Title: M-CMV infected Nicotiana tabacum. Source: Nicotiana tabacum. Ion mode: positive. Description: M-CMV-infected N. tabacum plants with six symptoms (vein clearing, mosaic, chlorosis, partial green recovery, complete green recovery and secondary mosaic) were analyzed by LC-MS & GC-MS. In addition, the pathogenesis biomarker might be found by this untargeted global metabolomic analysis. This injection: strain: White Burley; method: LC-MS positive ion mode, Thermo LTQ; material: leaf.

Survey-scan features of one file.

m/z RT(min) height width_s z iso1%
710.1 5.10 2.8e4 3 - -
320.2 5.10 2.6e4 5 - -
723.7 5.10 1.4e4 6 - -
844.4 5.10 1.4e4 4 - -
715.6 5.11 4.3e4 3 - -
828.0 5.11 1.7e4 3 1 44
714.6 5.11 1.6e4 3 - -
709.5 5.11 1.3e4 5 - -
875.9 5.11 1.3e4 3 - -
312.4 5.12 4.4e4 8 - -
254.2 5.12 4.2e4 2 - -
701.6 5.12 2.5e4 4 - -
654.0 5.12 2.1e4 5 - -
778.1 5.12 1.5e4 2 - -
696.3 5.12 1.4e4 3 - -
601.3 5.12 1.4e4 4 - -
358.5 5.12 5.4e4 3 - -
593.6 5.12 3.4e4 4 - -
939.9 5.12 3.2e4 5 1 63
588.2 5.12 2.0e4 4 - -
211.2 5.12 1.9e4 19 - -
705.5 5.12 1.8e4 8 - -
766.6 5.12 1.7e4 2 - -
649.7 5.12 1.7e4 7 - -
905.8 5.12 1.6e4 7 - -
719.3 5.12 1.5e4 2 - -
461.5 5.12 1.3e4 10 - -
317.4 5.13 6.2e4 2 1 25
745.4 5.13 5.0e4 2 1 64
846.9 5.13 4.9e4 2 - -
577.3 5.13 2.8e4 2 - -
879.4 5.13 2.7e4 7 - -
453.4 5.13 2.4e4 2 - -
414.7 5.13 1.7e4 3 - -
755.2 5.13 1.5e4 6 - -
487.5 5.13 1.3e4 6 - -
253.2 5.14 5.1e4 2 - -
502.3 5.14 4.7e4 2 - -
799.6 5.14 4.7e4 2 - -
760.3 5.14 4.6e4 2 - -
850.5 5.14 4.4e4 3 - -
231.1 5.14 4.2e4 2 - -
232.1 5.14 2.6e4 13 - -
748.5 5.14 2.3e4 2 - -
415.4 5.14 2.0e4 3 - -
621.5 5.14 1.7e4 10 - -
844.7 5.14 1.6e4 4 - -
484.0 5.14 1.6e4 5 - -
888.6 5.14 1.5e4 3 - -
819.2 5.14 1.5e4 3 - -
430.5 5.14 1.4e4 3 - -
734.0 5.14 1.4e4 2 - -
681.7 5.14 1.4e4 3 - -
673.4 5.14 4.7e4 2 1 40
489.5 5.14 2.6e4 3 - -
793.8 5.14 2.1e4 2 - -
794.7 5.14 2.0e4 5 1 80
715.2 5.14 1.6e4 3 - -
336.4 5.14 1.5e4 9 - -
367.6 5.14 1.4e4 5 - -
217.1 5.15 6.5e4 2 - -
239.3 5.15 5.3e4 2 - -
331.4 5.15 4.9e4 2 - -
665.1 5.15 3.6e4 3 - -
352.2 5.15 3.4e4 2 - -
612.4 5.15 3.2e4 3 - -
967.0 5.15 2.7e4 4 - -
233.2 5.15 2.3e4 3 - -
327.3 5.15 2.3e4 2 - -
257.3 5.16 6.9e4 2 - -
297.3 5.16 3.8e4 3 - -
274.4 5.16 3.5e4 2 - -
613.3 5.16 3.0e4 2 - -
616.1 5.16 2.0e4 4 - -
256.4 5.16 2.0e4 3 - -
179.3 5.16 1.9e4 14 - -
440.7 5.16 1.6e4 3 - -
783.1 5.16 1.6e4 4 - -
553.5 5.16 1.4e4 4 - -
680.3 5.16 1.3e4 4 - -
701.5 5.16 4.7e4 2 1 44
443.2 5.16 4.2e4 2 - -
686.6 5.16 1.7e4 4 - -
893.6 5.16 1.4e4 3 - -
967.7 5.17 2.9e4 4 - -
954.6 5.17 2.8e4 2 - -
714.2 5.17 2.3e4 2 - -
259.3 5.18 1.9e4 5 - -
716.4 5.18 1.9e4 4 - -
791.3 5.18 1.5e4 7 - -
406.8 5.18 1.4e4 4 - -
667.3 5.19 6.5e4 3 - -
413.2 5.19 4.1e4 2 - -
237.4 5.19 3.2e4 3 - -
246.1 5.19 2.6e4 4 - -
284.1 5.19 2.6e4 3 - -
883.4 5.19 2.0e4 4 - -
263.3 5.19 1.7e4 8 - -
694.2 5.19 1.3e4 6 - -
238.1 5.19 4.8e4 2 - -
286.6 5.19 4.2e4 7 - -
699.5 5.19 3.2e4 2 - -
903.7 5.19 3.2e4 13 - -
464.3 5.19 2.6e4 4 1 45
296.1 5.19 2.0e4 3 - -
469.5 5.19 1.9e4 3 - -
442.6 5.19 1.8e4 3 - -
314.3 5.19 1.4e4 5 - -
222.2 5.19 1.4e4 8 - -
880.2 5.20 5.4e4 8 1 74
401.5 5.20 4.7e4 4 - -
229.2 5.20 2.9e4 4 - -
321.3 5.20 2.5e4 7 - -
122.1 5.20 2.5e4 5 - -
369.4 5.20 1.9e4 9 - -
462.3 5.20 1.8e4 5 - -
793.5 5.20 1.5e4 5 - -
524.3 5.20 1.5e4 3 - -
468.5 5.20 1.3e4 8 - -
310.2 5.21 6.2e4 2 - -
484.2 5.21 5.5e4 2 - -
265.3 5.21 5.1e4 2 - -
489.5 5.21 4.0e4 2 1 33
315.3 5.21 3.5e4 2 - -
266.2 5.21 2.0e4 3 - -
610.6 5.21 1.5e4 7 - -
912.0 5.21 1.5e4 5 1 51
635.7 5.21 1.3e4 2 - -
370.2 5.21 5.5e4 3 - -
407.5 5.21 4.2e4 4 1 36
289.3 5.21 3.8e4 3 - -
368.7 5.21 3.2e4 3 - -
571.7 5.21 2.6e4 5 - -
260.2 5.21 2.6e4 5 - -
789.7 5.21 1.8e4 3 - -
862.8 5.21 1.8e4 7 1 54
948.4 5.21 1.5e4 3 - -
982.8 5.22 2.5e4 2 - -
299.4 5.22 2.3e4 3 - -
794.3 5.22 2.0e4 3 - -
719.3 5.22 1.3e4 7 - -
374.2 5.23 6.3e4 2 - -
344.3 5.23 4.6e4 3 - -
379.3 5.23 4.6e4 3 1 24
457.1 5.23 4.3e4 2 1 28
724.3 5.23 2.9e4 2 1 34
975.6 5.23 1.7e4 7 - -
377.1 5.24 4.1e4 4 - -
376.2 5.24 3.7e4 3 - -
373.4 5.24 2.1e4 7 - -
788.6 5.24 1.6e4 5 - -
795.8 5.24 1.5e4 3 - -
364.3 5.24 1.4e4 3 - -
375.3 5.24 5.9e4 2 - -
397.3 5.24 4.4e4 3 - -
904.3 5.24 4.2e4 4 - -
335.3 5.24 3.7e4 2 - -
383.3 5.24 3.0e4 3 - -
681.3 5.24 2.8e4 4 - -
213.2 5.24 2.4e4 9 - -
623.8 5.24 2.3e4 2 1 53
399.3 5.24 2.1e4 2 - -
262.2 5.24 1.9e4 3 - -
368.3 5.24 1.8e4 5 - -
420.4 5.24 1.6e4 4 - -
601.2 5.24 1.5e4 5 - -
864.5 5.24 1.3e4 5 - -
709.5 5.24 1.3e4 5 - -
330.3 5.25 5.3e4 2 - -
951.4 5.25 4.4e4 3 - -
549.6 5.25 3.0e4 5 - -
878.0 5.25 2.2e4 3 - -
396.3 5.25 1.6e4 4 - -
538.9 5.25 1.3e4 4 - -
294.1 5.26 6.1e4 2 - -
310.3 5.26 3.6e4 2 - -
293.4 5.26 3.6e4 2 - -
868.5 5.26 2.0e4 4 - -
381.3 5.26 1.5e4 9 - -
640.7 5.26 1.3e4 8 - -
729.5 5.26 5.9e4 2 1 44
384.3 5.26 2.8e4 4 - -
792.4 5.26 1.6e4 5 - -
552.3 5.26 1.5e4 4 - -
385.4 5.26 1.4e4 7 - -
95.2 5.27 6.5e4 4 - -
666.5 5.27 5.9e4 2 - -
306.2 5.27 3.8e4 2 - -
672.6 5.27 3.4e4 2 1 58
478.3 5.27 2.9e4 3 - -
307.3 5.27 2.8e4 2 - -
665.7 5.27 2.6e4 2 - -
629.6 5.27 2.1e4 8 - -
724.6 5.27 1.8e4 2 - -
740.9 5.27 1.4e4 3 - -
797.8 5.27 1.4e4 2 - -
876.4 5.27 1.3e4 5 - -
354.4 5.27 4.2e4 4 - -
270.4 5.27 2.1e4 4 - -
717.5 5.27 1.9e4 8 - -
